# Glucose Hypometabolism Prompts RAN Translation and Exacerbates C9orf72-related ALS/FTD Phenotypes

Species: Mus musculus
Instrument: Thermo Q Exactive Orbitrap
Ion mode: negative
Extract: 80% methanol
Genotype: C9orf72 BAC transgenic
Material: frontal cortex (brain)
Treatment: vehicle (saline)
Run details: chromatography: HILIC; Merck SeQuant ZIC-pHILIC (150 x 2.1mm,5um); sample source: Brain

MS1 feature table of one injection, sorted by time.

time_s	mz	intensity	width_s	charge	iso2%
697	221.024	1.4e5	41	-	-
697	125.900	1.2e5	7	-	-
697	369.026	1.1e5	8	-	-
697	531.123	1.0e5	7	-	-
697	139.004	7.8e4	302	-	-
697	396.083	7.3e4	8	-	-
697	380.989	6.3e4	12	-	-
697	548.149	6.1e4	6	-	-
697	153.019	5.9e4	35	-	-
697	205.071	4.2e4	19	-	-
697	138.056	4.0e4	16	-	-
697	284.941	3.8e4	7	-	-
697	230.022	3.6e4	15	-	-
699	259.057	1.0e5	10	-	-
699	344.917	9.7e4	7	-	-
699	284.950	8.5e4	7	-	-
699	385.030	7.5e4	6	-	-
699	463.049	7.0e4	12	-	-
699	123.056	6.8e4	36	-	-
699	147.946	6.1e4	24	-	-
699	117.056	6.0e4	21	-	-
699	285.073	5.6e4	11	-	-
699	184.061	5.3e4	17	-	-
699	887.288	5.0e4	7	-	-
699	103.004	4.6e4	7	-	-
699	294.993	4.2e4	21	-	-
699	149.024	4.1e4	31	-	-
699	230.067	4.0e4	16	-	-
699	167.035	3.9e4	25	-	-
699	157.006	3.5e4	17	-	-
700	252.004	2.7e5	8	-	-
700	247.049	1.5e5	14	-	-
700	203.067	1.5e5	10	-	-
700	239.017	1.4e5	16	-	-
700	360.016	8.8e4	7	-	-
700	305.995	7.6e4	18	-	-
700	157.087	6.4e4	28	-	-
700	151.051	6.1e4	24	-	-
700	390.981	5.8e4	17	-	-
700	372.970	5.8e4	16	-	-
700	259.093	5.3e4	8	-	-
700	237.124	4.9e4	17	-	-
700	185.056	4.6e4	17	-	-
700	139.007	4.5e4	23	-	-
700	125.047	3.6e4	15	-	-
700	218.030	3.6e4	16	-	-
700	137.986	3.4e4	18	-	-
701	295.031	1.5e5	8	-	-
701	187.988	5.8e4	6	-	-
701	139.015	5.5e4	17	-	-
701	462.102	5.2e4	6	-	-
701	415.005	5.0e4	7	-	-
701	414.057	4.5e4	5	-	-
701	273.047	4.1e4	5	-	-
701	154.051	4.1e4	19	-	-
701	239.140	3.9e4	21	-	-
701	174.013	3.7e4	6	-	-
701	213.026	3.5e4	16	-	-
701	217.083	3.5e4	7	-	-
701	117.075	3.3e4	13	-	-
701	140.071	3.1e4	12	-	-
701	89.002	3.0e4	38	-	-
701	273.986	3.0e4	7	-	-
701	128.073	2.7e4	8	-	-
701	141.056	2.6e4	16	-	-
702	148.033	1.5e5	24	-	-
702	140.006	1.4e5	6	-	-
702	88.988	7.5e4	23	-	-
702	827.267	7.3e4	12	-	-
702	139.968	6.9e4	7	-	-
702	225.007	5.6e4	17	-	-
702	247.093	4.7e4	9	-	-
702	254.078	4.3e4	6	-	-
702	173.056	3.7e4	28	-	-
702	215.994	2.9e4	13	-	-
702	306.048	2.6e4	9	-	-
702	152.071	2.2e4	9	-	-
702	128.073	2.1e4	15	-	-
703	170.046	2.9e5	11	-	-
703	144.066	2.5e5	13	-	-
703	357.103	2.3e5	13	1	-
703	380.083	1.3e5	9	-	-
703	444.032	1.2e5	7	-	-
703	141.009	9.9e4	10	-	-
703	125.900	9.7e4	12	-	-
703	128.039	7.5e4	8	-	-
703	340.997	6.9e4	7	-	-
703	189.053	6.3e4	7	-	-
703	287.065	4.2e4	10	-	-
703	215.056	3.6e4	9	-	-
703	112.015	3.6e4	34	-	-
703	377.120	3.4e4	6	-	-
703	155.035	3.4e4	16	-	-
703	209.009	3.1e4	13	-	-
703	189.040	3.1e4	15	-	-
703	116.983	3.0e4	17	-	-
703	298.001	2.9e4	9	-	-
703	115.015	2.7e4	15	-	-
705	142.016	2.1e5	11	-	-
705	217.989	2.1e5	10	-	-
705	422.050	7.8e4	7	-	-
705	447.095	5.9e4	10	-	-
705	219.978	5.9e4	7	-	-
705	127.897	5.3e4	19	-	-
705	295.966	5.2e4	10	-	-
705	398.094	3.6e4	7	-	-
705	127.999	3.0e4	6	-	-
705	278.088	2.7e4	7	-	-
705	180.030	2.1e4	13	-	-
706	275.125	1.6e5	10	-	-
706	170.997	1.4e5	27	-	-
706	133.014	8.8e4	27	-	-
706	560.080	8.3e4	12	-	-
706	337.078	7.8e4	9	-	-
706	237.989	7.2e4	10	-	-
706	173.045	7.0e4	29	-	-
706	353.072	6.6e4	7	-	-
706	265.019	6.5e4	7	-	-
706	86.025	4.8e4	37	-	-
706	313.004	4.3e4	17	-	-
706	558.132	3.4e4	6	-	-
706	585.051	3.3e4	5	-	-
706	175.988	3.3e4	10	-	-
706	130.999	3.3e4	16	-	-
706	183.008	2.9e4	5	-	-
706	441.068	2.8e4	6	-	-
706	89.047	2.5e4	15	-	-
706	170.082	2.4e4	11	-	-
706	205.035	2.3e4	7	-	-
707	258.038	2.4e5	10	-	-
707	266.088	1.0e5	13	-	-
707	99.045	8.5e4	11	-	-
707	339.093	3.9e4	12	-	-
707	342.997	3.3e4	6	-	-
707	155.071	2.8e4	11	-	-
707	256.236	2.7e4	18	-	-
707	115.051	2.6e4	17	-	-
707	149.945	2.4e4	15	-	-
707	364.984	2.1e4	7	-	-
707	119.069	2.1e4	11	-	-
708	370.031	2.8e5	10	-	-
708	200.056	1.4e5	11	-	-
708	282.999	1.1e5	6	-	-
708	260.088	8.9e4	10	-	-
708	401.057	6.5e4	17	-	-
708	362.049	5.7e4	6	-	-
708	166.054	5.1e4	34	-	-
708	213.007	4.4e4	10	-	-
708	194.906	4.1e4	13	-	-
708	100.985	2.9e4	10	-	-
710	381.043	2.9e5	6	-	-
710	361.017	2.4e5	5	-	-
710	333.059	2.0e5	6	-	-
710	478.090	1.7e5	10	1	-
710	212.962	1.5e5	7	-	-
710	445.051	1.5e5	7	-	-
710	306.989	1.5e5	7	-	-
710	554.113	1.0e5	6	-	-
710	421.038	9.2e4	5	-	-
710	405.044	8.6e4	5	-	-
710	318.059	7.9e4	5	-	-
710	194.997	7.0e4	15	-	-
710	232.979	6.9e4	15	-	-
710	139.969	6.4e4	10	-	-
710	351.069	6.1e4	5	-	-
710	536.095	5.9e4	10	-	-
710	270.968	5.8e4	6	-	-
710	384.965	4.8e4	7	-	-
710	387.060	4.8e4	13	-	-
710	376.065	4.4e4	6	-	-
710	108.045	4.3e4	18	-	-
710	475.026	3.8e4	6	-	-
710	182.045	2.6e4	13	-	-
710	138.031	2.6e4	7	-	-
710	387.014	2.5e4	5	-	-
710	134.025	2.5e4	10	-	-
710	391.021	2.5e4	16	-	-
710	203.056	2.0e4	12	-	-
711	459.031	2.1e5	9	-	-
711	211.001	1.9e5	10	-	-
711	281.044	1.8e5	7	-	-
711	402.986	1.7e5	5	-	-
711	460.992	7.0e4	6	-	-
711	310.006	6.1e4	7	-	-
711	334.007	5.1e4	6	-	-
711	270.931	4.9e4	6	-	-
711	392.013	4.6e4	9	-	-
711	989.319	4.6e4	17	-	-
711	268.983	3.4e4	5	-	-
711	119.001	2.0e4	5	-	-
712	350.073	2.5e5	9	-	-
712	366.067	1.6e5	7	-	-
712	253.009	1.1e5	6	-	-
712	233.077	1.1e5	11	-	-
712	311.015	7.6e4	7	-	-
712	423.007	4.2e4	5	-	-
712	524.167	4.0e4	13	-	-
712	169.062	3.3e4	12	-	-
712	284.267	2.6e4	10	-	-
713	388.010	4.6e4	7	-	-
713	152.996	3.8e4	6	-	-
713	350.055	3.8e4	9	-	-
713	168.030	3.2e4	21	-	-
713	167.046	3.1e4	10	-	-
714	221.060	2.6e5	11	-	-
714	426.042	9.0e4	8	-	-
714	123.009	7.5e4	29	-	-
714	337.042	6.8e4	6	-	-
714	364.052	5.1e4	7	-	-
716	253.050	9.4e4	10	-	-
716	125.900	8.8e4	12	-	-
717	75.891	4.4e4	5	-	-
718	71.014	2.8e5	8	-	-
718	368.036	1.7e5	10	-	-
719	228.028	1.1e5	22	-	-
719	141.019	6.3e4	8	-	-
719	131.090	5.7e4	16	-	-
719	165.066	5.2e4	34	-	-
719	130.090	3.6e4	17	-	-
720	173.792	2.9e5	8	-	-
720	387.045	1.9e5	11	-	-
720	70.030	1.7e5	12	-	-
720	158.082	1.2e5	449	-	-
720	273.966	1.2e5	10	-	-
720	154.999	7.5e4	17	-	-
720	427.066	6.4e4	13	-	-
720	72.009	4.4e4	14	-	-
720	130.011	4.3e4	6	-	-
722	157.014	9.6e4	12	-	-
722	272.009	5.6e4	22	-	-
722	131.048	3.5e4	10	-	-
723	179.014	1.2e5	18	-	-
724	498.077	2.4e5	12	-	-
724	196.023	2.2e5	19	-	-
724	568.101	1.4e5	14	-	-
724	373.047	1.0e5	8	-	-
724	520.058	8.8e4	11	-	-
724	156.998	8.3e4	26	-	-
725	154.015	2.3e5	31	-	-
725	122.025	2.3e5	34	-	-
725	174.012	1.7e5	10	-	-
725	174.078	1.4e5	19	-	-
725	562.084	8.3e4	11	-	-
725	151.051	8.2e4	21	-	-
725	191.056	7.6e4	185	-	-
725	156.005	7.6e4	7	-	-
726	126.031	2.1e5	202	-	-
726	112.004	1.2e5	126	-	-
726	605.193	9.7e4	21	-	-
726	96.993	8.7e4	12	-	-
726	418.075	4.0e4	8	-	-
726	100.040	3.8e4	12	-	-
729	131.035	3.0e5	71	-	-
729	243.027	1.8e5	11	-	-
729	613.140	1.2e5	9	-	-
729	623.053	7.9e4	9	-	-
729	169.087	7.2e4	330	-	-
729	258.038	6.3e4	9	-	-
730	190.015	3.0e5	32	-	-
730	221.025	1.2e5	18	-	-
730	350.073	8.1e4	17	-	-
730	171.078	5.1e4	5	-	-
730	122.033	2.9e4	17	-	-
731	239.034	2.0e5	11	-	-
731	156.066	6.5e4	324	-	-
731	231.098	6.1e4	9	-	-
731	261.073	3.7e4	7	-	-
733	384.078	8.7e4	22	-	-
733	100.985	4.4e4	7	-	-
733	504.077	2.6e4	7	-	-
734	302.533	2.3e5	16	2	-
734	278.026	4.6e4	7	-	-
734	233.077	4.1e4	10	-	-
734	372.970	3.9e4	7	-	-
734	803.104	3.9e4	7	-	-
734	324.945	3.5e4	7	-	-
734	141.092	3.3e4	10	-	-
734	203.104	3.1e4	9	-	-
734	128.040	2.2e4	11	-	-
735	171.139	6.1e4	63	-	-
735	628.055	6.1e4	9	-	-
735	390.981	4.3e4	5	-	-
735	130.039	4.1e4	15	-	-
735	544.070	3.8e4	7	-	-
735	284.267	3.2e4	10	-	-
735	448.004	3.0e4	6	-	-
735	210.033	2.9e4	11	-	-
735	147.049	2.6e4	15	-	-
736	173.982	2.4e5	7	-	-
736	366.067	1.8e5	17	1	-
736	522.087	1.2e5	9	-	-
736	686.219	1.1e5	18	2	-
736	125.900	5.7e4	22	-	-
736	232.979	5.6e4	19	-	-
736	618.085	4.3e4	11	-	-
736	242.080	4.1e4	10	-	-
736	246.968	3.0e4	5	-	-
736	157.014	3.0e4	10	-	-
736	185.057	2.8e4	12	-	-
736	115.051	2.6e4	6	-	-
736	165.030	2.5e4	16	-	-
738	369.021	9.0e4	6	-	-
738	192.023	8.2e4	58	1	-
738	156.912	7.8e4	24	-	-
738	231.027	7.5e4	11	-	-
738	96.009	6.8e4	322	-	-
738	159.030	5.4e4	17	-	-
738	665.215	4.0e4	10	-	-
738	142.996	3.6e4	9	-	-
738	132.982	3.2e4	11	-	-
738	112.015	3.0e4	9	-	-
738	158.127	2.7e4	12	-	-
738	222.015	2.5e4	5	-	-
739	404.060	2.9e5	7	1	-
739	157.050	8.6e4	256	-	-
739	294.000	6.5e4	4	-	-
739	253.050	5.6e4	11	-	-
739	695.087	4.2e4	5	-	-
739	203.067	4.1e4	10	-	-
739	125.047	3.5e4	48	-	-
739	199.170	3.1e4	62	-	-
739	169.062	2.8e4	55	-	-
739	83.014	2.4e4	27	-	-
739	247.039	2.2e4	7	-	-
740	134.047	2.9e5	14	-	-
740	131.035	2.0e5	171	-	-
740	127.003	7.5e4	8	-	-
740	121.039	5.6e4	20	-	-
740	459.031	4.8e4	8	-	-
740	89.021	3.6e4	18	-	-
740	182.046	3.5e4	61	-	-
740	189.040	3.3e4	6	-	-
740	89.046	2.9e4	21	-	-
740	168.067	2.3e4	14	-	-
740	123.045	2.2e4	7	-	-
740	349.026	2.0e4	7	-	-
741	266.967	1.5e5	8	-	-
741	202.036	8.8e4	9	-	-
741	125.900	7.3e4	29	-	-
741	523.998	5.9e4	13	-	-
741	167.035	4.8e4	24	-	-
741	549.112	3.3e4	6	-	-
741	364.944	3.1e4	6	-	-
741	166.014	2.6e4	16	-	-
741	421.039	2.2e4	6	-	-
743	193.035	2.9e5	20	1	-
743	402.994	2.8e5	5	-	-
743	307.007	2.1e5	10	-	-
743	124.004	7.7e4	337	-	-
743	165.040	6.5e4	16	-	-
743	194.996	6.3e4	15	-	-
743	189.004	6.2e4	28	-	-
743	153.019	6.0e4	329	-	-
743	225.007	5.4e4	13	-	-
743	158.046	4.0e4	69	-	-
743	254.034	3.7e4	9	-	-
743	640.970	3.4e4	8	-	-
743	257.176	3.0e4	10	-	-
744	369.994	2.2e5	7	-	-
744	237.988	1.2e5	14	-	-
744	542.993	8.6e4	10	-	-
744	291.012	7.4e4	15	-	-
744	254.959	6.1e4	25	-	-
744	268.983	5.3e4	9	-	-
744	737.235	3.8e4	16	-	-
744	704.050	3.4e4	8	-	-
744	386.973	3.2e4	6	-	-
744	226.012	3.2e4	18	-	-
744	432.951	3.0e4	9	-	-
745	424.965	2.4e5	15	-	-
745	158.925	2.0e5	13	-	-
745	134.943	1.6e5	16	-	-
745	586.854	1.4e5	11	-	-
745	398.886	1.4e5	14	-	-
745	163.025	1.3e5	13	-	-
745	496.863	8.1e4	15	-	-
745	322.000	7.8e4	11	-	-
745	608.836	6.5e4	20	-	-
745	448.911	6.0e4	13	-	-
745	116.983	5.3e4	43	-	-
745	286.981	4.8e4	23	-	-
745	242.047	4.3e4	13	-	-
745	138.980	3.7e4	13	-	-
745	126.056	3.4e4	20	-	-
745	167.997	3.4e4	14	-	-
745	273.001	3.3e4	6	-	-
745	119.038	3.2e4	16	-	-
745	138.031	2.6e4	6	-	-
746	198.918	1.6e5	18	-	-
746	767.245	8.3e4	21	2	-
746	652.756	5.8e4	20	-	-
746	316.868	4.6e4	5	-	-
746	232.902	4.4e4	20	-	-
746	155.035	4.4e4	48	-	-
746	139.980	3.9e4	9	-	-
746	251.023	3.9e4	11	-	-
746	202.072	3.7e4	15	-	-
746	428.856	3.6e4	28	-	-
746	73.233	3.2e4	10	-	-
746	113.061	3.1e4	43	-	-
